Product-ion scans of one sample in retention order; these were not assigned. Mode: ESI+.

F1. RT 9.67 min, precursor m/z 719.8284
#Mass, norm. int. (%)
107.969, 19
158.966, 43
174.951, 17
175.956, 16
200.955, 13
226.952, 100
229.223, 11
239.952, 13
242.923, 30
243.939, 11
310.935, 20
311.931, 27
335.136, 13
346.299, 12
362.123, 11
362.921, 32
362.957, 19
364.144, 11
379.928, 17
407.093, 14
420.863, 13
426.870, 12
427.870, 16
430.923, 28
446.906, 12
452.989, 14
473.926, 14
513.080, 17
514.871, 13
530.898, 12
554.453, 16
607.370, 17
610.419, 15
617.436, 17
687.533, 15
717.474, 18

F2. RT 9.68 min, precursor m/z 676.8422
#Mass, norm. int. (%)
158.964, 17
200.951, 43
211.099, 9
226.950, 45
242.939, 14
265.964, 21
268.936, 13
270.967, 11
294.942, 12
295.087, 11
312.917, 13
336.926, 100
337.926, 11
362.921, 11
364.676, 10
391.311, 12
394.894, 9
401.949, 11
404.909, 70
405.925, 20
430.908, 21
434.921, 13
471.360, 13
472.906, 18
474.866, 12
498.933, 12
503.348, 9
542.920, 18
562.660, 10
582.805, 12
582.867, 11
609.736, 12
636.290, 13
641.945, 11
650.870, 10
674.471, 16

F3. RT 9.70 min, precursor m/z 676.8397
#Mass, norm. int. (%)
138.096, 14
200.948, 37
205.084, 15
226.952, 12
242.941, 15
243.941, 16
265.957, 12
308.150, 12
333.949, 14
334.941, 17
336.925, 46
348.932, 15
352.910, 9
353.916, 17
362.934, 18
363.923, 16
381.285, 11
401.934, 22
403.773, 21
404.915, 100
406.913, 15
410.205, 13
472.902, 20
473.884, 11
474.917, 10
515.908, 12
522.288, 12
539.154, 13
540.890, 19
541.866, 10
555.388, 15
573.520, 10
611.465, 10
651.869, 11
657.812, 14
674.448, 11

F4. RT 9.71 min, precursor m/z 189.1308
#Mass, norm. int. (%)
108.903, 10
118.967, 15
126.120, 7
128.961, 14
133.079, 13
134.095, 100
135.102, 19
146.099, 19
148.115, 23
149.120, 83
159.091, 10
160.117, 11
163.118, 13
175.130, 15

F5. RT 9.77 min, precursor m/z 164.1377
#Mass, norm. int. (%)
70.050, 6
91.054, 9
106.064, 5
108.078, 7
115.052, 5
117.059, 12
118.064, 8
120.081, 29
120.844, 4
121.094, 10
122.095, 12
133.075, 8
134.059, 10
134.097, 38
134.122, 3
135.105, 100
135.133, 11
136.103, 18
137.132, 9
148.113, 43
149.119, 27
149.168, 9
159.982, 7
162.126, 8
164.138, 21

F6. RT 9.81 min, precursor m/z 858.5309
#Mass, norm. int. (%)
158.965, 15
200.953, 17
226.951, 68
242.921, 18
265.964, 19
275.127, 16
337.036, 21
362.931, 54
362.994, 17
364.938, 17
373.089, 14
378.923, 19
394.297, 14
420.986, 15
432.315, 16
445.889, 20
447.946, 22
483.212, 14
483.321, 18
489.369, 19
498.890, 19
515.883, 14
582.880, 20
583.882, 14
594.403, 17
608.891, 16
614.038, 22
731.512, 22
788.577, 19
790.572, 100
791.585, 43
792.578, 26
796.505, 14
800.317, 15
803.078, 19
855.453, 18

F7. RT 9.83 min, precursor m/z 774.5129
#Mass, norm. int. (%)
120.974, 16
144.986, 16
145.995, 17
158.963, 49
164.009, 63
165.005, 17
168.076, 19
184.072, 34
185.067, 15
186.074, 17
201.154, 17
226.952, 76
227.952, 29
268.962, 17
294.934, 25
307.297, 39
336.938, 31
362.928, 100
363.933, 27
364.932, 15
385.233, 16
430.913, 20
437.871, 17
463.217, 15
498.897, 15
502.911, 16
504.841, 16
506.250, 16
633.523, 27
634.519, 35
638.134, 17
731.492, 45
732.497, 38
771.400, 15
771.488, 20
771.603, 19

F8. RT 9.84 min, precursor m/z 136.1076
#Mass, norm. int. (%)
50.079, 3
91.054, 3
91.067, 3
92.057, 3
94.066, 2
103.058, 4
104.047, 4
106.065, 18
107.067, 4
117.062, 3
118.064, 5
119.058, 3
120.081, 43
120.934, 2
121.089, 100
122.093, 13
124.074, 3
132.083, 2
133.084, 3
134.098, 15

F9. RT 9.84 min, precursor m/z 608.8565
#Mass, norm. int. (%)
106.948, 8
121.102, 10
129.980, 9
132.995, 24
158.965, 17
179.071, 7
200.880, 12
200.951, 100
201.965, 9
202.960, 6
226.950, 49
227.959, 10
239.170, 7
243.952, 11
265.961, 11
272.975, 8
284.219, 11
291.947, 6
310.921, 6
322.245, 12
336.929, 30
345.958, 13
351.175, 7
362.925, 10
383.310, 7
391.001, 13
402.217, 9
408.910, 6
457.158, 11
470.380, 8
514.880, 8
536.410, 7
542.405, 10
567.353, 7
606.438, 7
607.316, 29

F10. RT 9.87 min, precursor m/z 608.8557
#Mass, norm. int. (%)
136.114, 15
143.082, 13
146.982, 12
158.969, 14
177.093, 12
200.953, 55
226.948, 50
249.082, 12
265.962, 23
268.946, 9
270.975, 11
294.934, 15
336.926, 100
337.927, 11
338.930, 14
351.276, 9
362.930, 10
401.917, 13
402.924, 10
404.915, 43
405.032, 10
430.904, 10
440.936, 11
447.905, 11
455.310, 12
472.905, 11
474.368, 14
511.931, 11
514.890, 11
540.901, 12
544.475, 9
554.838, 10
583.912, 13
593.390, 10
605.552, 13
606.454, 16

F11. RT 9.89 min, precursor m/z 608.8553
#Mass, norm. int. (%)
130.157, 11
158.964, 17
159.107, 9
200.953, 100
202.953, 10
218.928, 12
226.949, 12
230.920, 7
237.164, 10
238.911, 7
242.924, 11
243.945, 9
262.249, 9
264.927, 9
268.949, 8
293.105, 8
310.925, 8
311.947, 7
323.110, 11
336.925, 16
349.153, 11
353.158, 12
357.141, 14
360.292, 10
376.217, 10
401.897, 8
404.911, 7
423.264, 6
430.909, 8
432.836, 8
446.896, 10
475.001, 8
560.788, 7
582.887, 8
605.419, 10
606.546, 6

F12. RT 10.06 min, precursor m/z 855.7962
#Mass, norm. int. (%)
158.966, 25
159.039, 19
197.969, 13
226.954, 39
265.965, 22
268.966, 22
294.926, 42
310.921, 19
362.925, 27
378.906, 30
383.108, 15
420.876, 20
430.916, 15
431.922, 15
442.287, 17
443.925, 14
446.906, 27
447.909, 32
469.901, 14
498.898, 23
511.895, 14
514.900, 33
540.898, 28
584.793, 18
588.064, 13
630.411, 14
667.863, 14
719.739, 15
722.630, 16
732.522, 16
788.332, 22
790.575, 100
790.692, 16
791.560, 41
791.645, 14
838.858, 16

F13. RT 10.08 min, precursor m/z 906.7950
#Mass, norm. int. (%)
158.963, 18
197.978, 20
200.953, 16
217.939, 14
226.949, 100
227.959, 14
242.913, 12
245.963, 13
265.962, 16
283.015, 16
294.938, 48
305.181, 14
362.927, 39
363.923, 22
369.146, 15
430.919, 75
432.922, 16
433.812, 14
439.147, 14
465.900, 14
495.683, 16
498.901, 41
524.815, 17
554.380, 17
566.889, 27
567.885, 14
634.908, 14
655.349, 17
664.869, 20
666.261, 14
702.860, 13
704.895, 13
761.856, 15
771.886, 13
797.533, 12
870.779, 14

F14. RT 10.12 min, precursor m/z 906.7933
#Mass, norm. int. (%)
158.966, 23
205.110, 16
226.951, 42
226.986, 10
266.961, 10
271.985, 12
294.944, 25
295.948, 13
298.068, 10
336.929, 10
362.927, 56
363.917, 11
364.929, 9
403.134, 13
420.886, 11
430.915, 100
431.073, 9
498.906, 62
499.728, 8
499.921, 11
499.963, 14
507.853, 10
515.896, 9
566.889, 23
567.882, 16
634.884, 13
635.880, 18
700.775, 9
702.857, 9
770.814, 10
772.876, 11
790.568, 17
791.583, 9
838.042, 9
852.268, 11
855.863, 9

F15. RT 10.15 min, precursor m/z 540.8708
#Mass, norm. int. (%)
129.987, 11
155.068, 9
158.963, 17
198.007, 4
200.951, 100
201.179, 4
203.196, 4
204.102, 5
209.074, 5
226.952, 19
235.093, 11
235.169, 9
269.040, 8
309.158, 6
310.934, 4
313.205, 4
320.874, 3
336.931, 15
339.158, 8
377.270, 8
378.903, 9
380.959, 5
415.296, 6
471.354, 8
487.406, 9
497.262, 7
505.323, 7
507.280, 12
538.328, 7
538.397, 3
539.289, 5
539.368, 5

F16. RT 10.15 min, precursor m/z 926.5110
#Mass, norm. int. (%)
197.976, 14
226.952, 100
243.942, 20
335.007, 16
362.922, 23
364.949, 15
379.919, 16
401.952, 17
404.906, 17
430.909, 31
431.921, 18
446.884, 16
447.894, 15
540.904, 23
566.880, 17
566.895, 23
582.857, 20
582.894, 18
651.037, 17
702.839, 17
718.863, 22
719.857, 26
720.842, 15
770.859, 16
787.839, 21
790.560, 41
791.575, 23
792.552, 21
792.626, 15
810.748, 15
811.405, 17
835.757, 17
858.557, 24
858.600, 15
923.003, 26
924.073, 23

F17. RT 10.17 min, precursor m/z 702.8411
#Mass, norm. int. (%)
90.982, 4
158.964, 8
200.955, 10
222.117, 5
224.741, 4
226.952, 100
227.008, 4
227.960, 8
265.965, 4
280.894, 5
283.180, 6
293.135, 3
294.937, 23
295.947, 3
297.990, 4
362.930, 20
363.921, 3
366.887, 4
389.302, 5
430.822, 4
430.910, 14
430.979, 4
432.956, 3
433.897, 3
445.120, 4
455.296, 3
496.846, 4
497.836, 3
498.898, 4
502.010, 4
527.899, 4
566.881, 4
598.398, 5
600.859, 3
640.892, 4
699.966, 4

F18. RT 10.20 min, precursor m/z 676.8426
#Mass, norm. int. (%)
129.987, 14
158.962, 32
175.080, 15
200.953, 48
202.992, 21
226.950, 62
265.960, 31
268.962, 14
294.933, 28
303.158, 14
326.128, 16
333.952, 18
336.927, 97
362.930, 30
376.942, 18
379.899, 14
380.920, 20
401.940, 28
404.915, 100
404.982, 16
405.921, 34
406.955, 14
430.909, 14
447.907, 14
447.945, 14
453.221, 22
472.897, 82
474.943, 17
540.890, 20
542.927, 18
566.901, 15
583.900, 17
608.889, 24
673.927, 17
674.431, 16
674.904, 14

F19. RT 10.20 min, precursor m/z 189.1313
#Mass, norm. int. (%)
100.956, 10
108.903, 8
117.069, 8
121.071, 17
132.078, 16
133.100, 15
134.095, 100
135.098, 25
136.011, 9
142.015, 7
144.079, 17
147.844, 8
148.117, 16
149.122, 40
150.126, 26
159.101, 11
160.108, 16
172.112, 13
173.108, 14
174.126, 13
187.119, 13

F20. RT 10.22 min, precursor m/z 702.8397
#Mass, norm. int. (%)
158.964, 37
159.172, 5
216.928, 5
226.951, 100
227.035, 7
227.956, 7
242.949, 5
264.934, 5
280.991, 5
294.944, 19
311.170, 5
352.896, 5
361.884, 5
362.926, 41
363.002, 7
363.935, 5
364.934, 6
366.419, 6
372.205, 6
390.308, 4
391.284, 5
396.870, 5
419.240, 5
429.271, 5
430.919, 17
431.906, 11
446.898, 5
472.895, 5
480.804, 6
496.328, 5
519.406, 7
566.903, 6
643.363, 5
699.482, 6
699.566, 6
699.988, 6

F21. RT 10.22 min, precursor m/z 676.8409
#Mass, norm. int. (%)
129.987, 13
150.135, 15
158.962, 10
159.972, 12
200.953, 100
226.952, 35
243.941, 24
264.921, 14
265.963, 26
268.936, 15
294.942, 14
302.992, 10
325.159, 13
333.964, 11
336.931, 45
337.940, 10
345.148, 10
362.930, 13
364.927, 11
378.904, 11
393.286, 16
401.989, 15
404.827, 13
404.922, 23
404.961, 12
430.909, 11
440.952, 11
443.924, 14
447.900, 30
473.895, 10
518.499, 16
532.311, 13
613.516, 13
621.443, 10
673.387, 11
674.410, 14

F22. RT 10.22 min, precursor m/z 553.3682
#Mass, norm. int. (%)
158.962, 29
180.991, 14
211.093, 16
216.927, 46
226.955, 52
239.971, 18
240.902, 17
263.199, 19
265.968, 13
266.143, 20
278.209, 14
294.945, 15
313.180, 100
313.224, 18
314.188, 38
315.171, 13
336.927, 13
348.867, 14
350.031, 13
352.891, 13
361.169, 14
362.938, 13
392.923, 20
404.912, 15
405.905, 12
420.880, 12
430.909, 12
430.971, 13
469.940, 13
483.356, 15
500.994, 12
519.324, 19
532.863, 21
538.921, 12
550.332, 15
551.294, 12

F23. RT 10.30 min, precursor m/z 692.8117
#Mass, norm. int. (%)
129.987, 31
200.954, 55
216.924, 14
216.962, 13
217.003, 13
217.945, 15
218.925, 23
226.951, 100
226.986, 13
242.920, 12
243.944, 25
265.965, 25
281.944, 15
288.150, 14
294.948, 18
310.931, 13
336.028, 18
336.930, 16
337.924, 15
352.896, 22
362.922, 12
371.322, 13
379.919, 12
404.909, 16
420.789, 16
420.874, 14
421.912, 12
431.908, 20
472.891, 17
492.825, 15
570.878, 12
600.808, 12
628.955, 13
660.505, 12
689.397, 15
690.446, 21

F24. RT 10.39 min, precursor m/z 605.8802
#Mass, norm. int. (%)
158.967, 12
159.134, 10
200.952, 65
226.949, 21
227.950, 13
243.945, 13
245.075, 11
264.927, 22
265.961, 10
268.933, 13
272.955, 17
294.933, 15
297.108, 11
325.058, 10
332.913, 14
333.229, 14
333.948, 11
334.968, 14
336.928, 100
362.927, 16
376.216, 13
378.903, 10
401.933, 10
404.919, 31
421.913, 11
431.326, 12
443.274, 11
447.895, 13
472.904, 10
536.368, 11
543.490, 11
571.407, 11
575.348, 11
603.406, 11
603.459, 22
604.312, 14

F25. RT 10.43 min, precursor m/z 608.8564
#Mass, norm. int. (%)
129.989, 8
134.999, 11
153.055, 11
158.959, 9
200.953, 100
201.032, 5
202.956, 6
226.953, 39
230.926, 7
248.241, 6
249.145, 9
252.875, 8
265.957, 12
266.972, 7
268.946, 10
269.965, 6
271.003, 14
281.184, 9
307.170, 10
310.935, 7
336.928, 13
338.928, 10
343.213, 9
347.255, 8
348.892, 7
352.919, 7
371.177, 7
430.917, 7
495.264, 10
495.893, 7
499.324, 9
552.261, 7
582.066, 8
605.923, 6
606.423, 8
606.462, 10

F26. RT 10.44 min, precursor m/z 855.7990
#Mass, norm. int. (%)
158.969, 10
218.919, 10
226.953, 100
228.952, 12
242.945, 10
268.959, 12
270.969, 12
294.938, 13
311.935, 14
312.921, 10
352.919, 11
362.923, 30
375.958, 14
376.946, 10
379.915, 13
382.967, 10
406.960, 12
413.263, 12
430.914, 31
446.888, 22
447.900, 10
448.911, 10
460.895, 10
498.898, 12
514.864, 12
515.885, 24
528.351, 10
559.515, 10
622.887, 11
625.866, 11
653.335, 12
704.449, 11
731.497, 11
790.584, 33
792.633, 11
817.581, 11

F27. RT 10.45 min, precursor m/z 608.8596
#Mass, norm. int. (%)
90.984, 8
99.979, 8
158.964, 14
169.006, 12
198.957, 8
199.996, 15
200.953, 60
226.955, 56
235.128, 15
237.100, 9
249.158, 11
255.162, 10
265.968, 21
268.940, 16
270.974, 20
294.958, 17
320.860, 11
333.949, 11
336.929, 100
338.936, 11
353.099, 14
362.934, 9
379.928, 11
401.930, 9
404.921, 20
405.917, 19
430.908, 11
446.995, 11
447.905, 17
448.853, 12
455.284, 9
472.899, 30
515.883, 9
533.405, 13
538.815, 9
539.328, 9

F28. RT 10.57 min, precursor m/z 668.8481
#Mass, norm. int. (%)
158.962, 11
226.954, 100
227.956, 9
265.948, 9
266.971, 12
294.938, 14
311.932, 12
326.891, 9
328.899, 11
362.923, 21
367.028, 15
394.882, 12
396.872, 11
404.910, 10
427.659, 11
430.905, 23
437.190, 12
447.899, 10
459.881, 15
464.883, 9
488.893, 15
498.905, 13
530.860, 10
532.843, 10
536.349, 11
540.894, 10
566.859, 11
566.905, 17
567.897, 15
597.472, 9
600.468, 10
634.877, 10
638.872, 13
665.502, 12
666.642, 13
667.341, 12

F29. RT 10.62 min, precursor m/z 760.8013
#Mass, norm. int. (%)
129.989, 12
135.003, 12
158.963, 41
159.968, 12
184.072, 14
200.946, 15
216.920, 21
218.913, 12
226.951, 100
242.929, 15
270.975, 12
287.040, 12
327.009, 13
336.923, 28
353.914, 22
362.931, 26
366.905, 13
392.232, 13
394.304, 12
418.163, 13
420.880, 23
420.911, 26
422.885, 12
434.882, 21
486.918, 13
531.859, 12
540.888, 12
550.278, 21
566.886, 12
591.116, 12
608.895, 18
624.829, 14
663.387, 12
676.880, 26
756.532, 12
757.682, 12

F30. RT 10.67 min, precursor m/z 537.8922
#Mass, norm. int. (%)
94.066, 14
96.054, 17
105.071, 16
129.987, 29
133.104, 15
149.867, 16
158.964, 12
185.064, 11
197.974, 12
200.952, 61
226.952, 33
236.236, 13
247.073, 12
247.129, 12
250.247, 35
251.263, 12
262.252, 100
263.256, 33
265.962, 39
280.265, 25
281.264, 12
298.906, 10
318.241, 14
337.135, 10
362.164, 10
417.038, 10
437.860, 11
441.880, 8
497.321, 10
510.229, 12
521.257, 10
534.356, 8
535.332, 14
535.415, 11
535.737, 8
536.322, 13

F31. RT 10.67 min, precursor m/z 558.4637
#Mass, norm. int. (%)
129.989, 41
141.956, 25
148.988, 28
158.962, 38
167.064, 39
175.953, 50
200.939, 28
201.959, 38
216.921, 76
217.009, 50
217.943, 51
218.916, 39
226.952, 100
230.935, 35
265.961, 42
293.152, 36
298.915, 37
299.193, 45
322.244, 32
353.300, 46
356.115, 41
388.215, 30
422.850, 31
437.190, 23
475.304, 41
493.314, 42
501.470, 33
508.271, 24
509.025, 46
535.088, 21
541.469, 31
544.474, 34
550.892, 19
555.366, 33
555.422, 42

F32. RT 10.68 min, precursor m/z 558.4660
#Mass, norm. int. (%)
129.982, 30
140.964, 26
145.968, 28
149.015, 17
150.125, 37
158.967, 36
197.972, 24
200.952, 31
213.006, 31
216.926, 70
216.978, 38
218.918, 27
219.102, 33
226.950, 100
230.932, 27
249.176, 22
261.087, 20
263.120, 28
281.936, 22
285.097, 34
286.913, 21
294.941, 17
307.125, 24
345.234, 22
367.895, 31
378.262, 24
486.415, 16
499.379, 15
501.462, 27
509.237, 20
520.259, 27
521.844, 26
551.439, 14
555.423, 17
555.639, 17
555.841, 15

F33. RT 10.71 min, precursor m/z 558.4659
#Mass, norm. int. (%)
128.957, 28
158.963, 100
179.100, 26
197.012, 26
197.093, 17
200.952, 55
216.926, 63
217.007, 22
226.946, 66
252.163, 38
265.961, 28
267.961, 11
271.288, 26
298.911, 39
308.910, 17
319.187, 22
336.923, 19
357.145, 43
361.839, 29
362.915, 17
415.353, 17
490.382, 12
509.309, 24
524.356, 25
543.717, 27
552.509, 13
553.043, 11
555.357, 19
556.070, 8

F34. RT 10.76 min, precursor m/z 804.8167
#Mass, norm. int. (%)
135.001, 8
158.962, 12
226.952, 100
227.947, 11
268.955, 10
294.933, 10
362.926, 10
373.284, 13
402.040, 10
413.275, 10
429.253, 10
430.911, 33
431.913, 13
432.935, 10
475.455, 9
488.994, 10
498.907, 25
530.855, 8
531.892, 14
535.161, 9
542.918, 10
566.887, 13
566.922, 18
567.878, 12
568.993, 8
598.832, 12
601.004, 10
665.579, 9
706.847, 11
739.096, 10
755.127, 10
759.382, 8
761.456, 10
770.883, 11
801.363, 11
802.631, 9

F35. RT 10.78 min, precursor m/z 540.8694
#Mass, norm. int. (%)
129.987, 18
135.005, 20
158.961, 19
197.053, 13
197.980, 7
200.951, 100
201.957, 11
209.082, 19
226.950, 76
236.994, 16
243.941, 17
253.143, 14
253.257, 13
265.957, 19
270.971, 14
289.157, 11
315.873, 16
319.072, 17
337.858, 19
358.906, 16
386.224, 10
401.943, 12
442.950, 11
468.256, 9
475.185, 9
476.361, 6
489.384, 16
493.288, 16
521.328, 17
537.390, 18
538.456, 7
538.581, 14
539.246, 18

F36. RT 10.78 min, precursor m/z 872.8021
#Mass, norm. int. (%)
135.003, 13
226.948, 100
227.955, 23
243.932, 14
265.976, 15
267.966, 21
281.934, 14
294.936, 17
342.166, 16
362.925, 25
380.920, 14
383.261, 17
430.913, 27
439.130, 16
461.896, 14
465.217, 16
469.929, 13
487.036, 13
498.894, 18
514.882, 18
530.960, 17
566.888, 14
598.874, 13
599.184, 13
601.495, 15
605.916, 19
634.877, 26
668.131, 16
686.424, 15
702.873, 18
703.896, 15
727.825, 15
791.560, 15
811.636, 13
838.855, 14
871.184, 16

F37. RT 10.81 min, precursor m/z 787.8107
#Mass, norm. int. (%)
137.057, 16
158.962, 16
165.163, 17
226.952, 100
255.123, 19
256.942, 16
265.970, 17
294.940, 16
310.910, 16
336.917, 20
337.928, 15
341.082, 15
362.924, 29
366.182, 17
378.906, 19
379.914, 28
404.923, 17
413.279, 14
424.168, 15
430.919, 25
444.931, 14
446.902, 18
447.902, 36
464.888, 18
480.154, 16
488.876, 14
498.911, 14
538.925, 16
559.901, 16
582.880, 16
601.825, 16
607.531, 27
610.866, 16
731.505, 51
732.509, 32
749.838, 17

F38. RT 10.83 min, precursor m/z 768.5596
#Mass, norm. int. (%)
90.976, 8
104.106, 7
158.962, 6
159.969, 5
184.074, 35
185.075, 7
200.957, 8
226.952, 100
228.955, 8
265.965, 6
273.314, 5
281.952, 7
294.940, 29
311.929, 7
352.894, 7
362.925, 67
364.931, 6
367.108, 6
402.955, 6
403.938, 7
404.907, 6
420.881, 6
430.914, 36
431.909, 6
488.858, 6
495.224, 5
498.896, 15
558.838, 5
564.545, 6
566.890, 7
599.089, 6
634.884, 5
635.411, 5
635.552, 7
635.988, 6
699.439, 6

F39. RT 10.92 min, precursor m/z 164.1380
#Mass, norm. int. (%)
93.068, 5
103.071, 5
104.051, 9
105.052, 7
107.073, 17
108.080, 6
115.052, 9
117.067, 5
118.077, 2
120.080, 16
121.086, 6
121.889, 2
129.982, 3
132.080, 6
133.092, 8
133.939, 3
134.096, 55
135.104, 100
135.904, 5
136.106, 13
146.094, 8
146.155, 2
147.082, 8
147.101, 6
148.112, 22
149.118, 32
150.122, 6
160.105, 5

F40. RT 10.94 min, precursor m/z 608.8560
#Mass, norm. int. (%)
128.952, 13
130.989, 12
135.003, 18
158.964, 34
200.951, 100
201.957, 12
214.973, 9
226.950, 28
230.931, 9
231.052, 13
242.921, 9
243.938, 10
264.916, 11
265.964, 23
266.971, 14
267.980, 11
270.974, 16
301.967, 17
317.208, 10
322.258, 12
336.927, 46
337.932, 10
353.056, 9
362.929, 9
382.861, 12
408.164, 10
408.890, 11
430.912, 12
447.898, 9
514.883, 8
516.799, 11
521.070, 10
542.793, 13
605.417, 11
606.431, 9
607.309, 9

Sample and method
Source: Acropora yongei
Acquired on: maXis
Study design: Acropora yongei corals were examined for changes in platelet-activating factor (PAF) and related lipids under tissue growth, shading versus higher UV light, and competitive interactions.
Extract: 70% methanol
Method: C18 UPLC, positive ESI, maXis Q-TOF
Material: coral tissue extract
Title: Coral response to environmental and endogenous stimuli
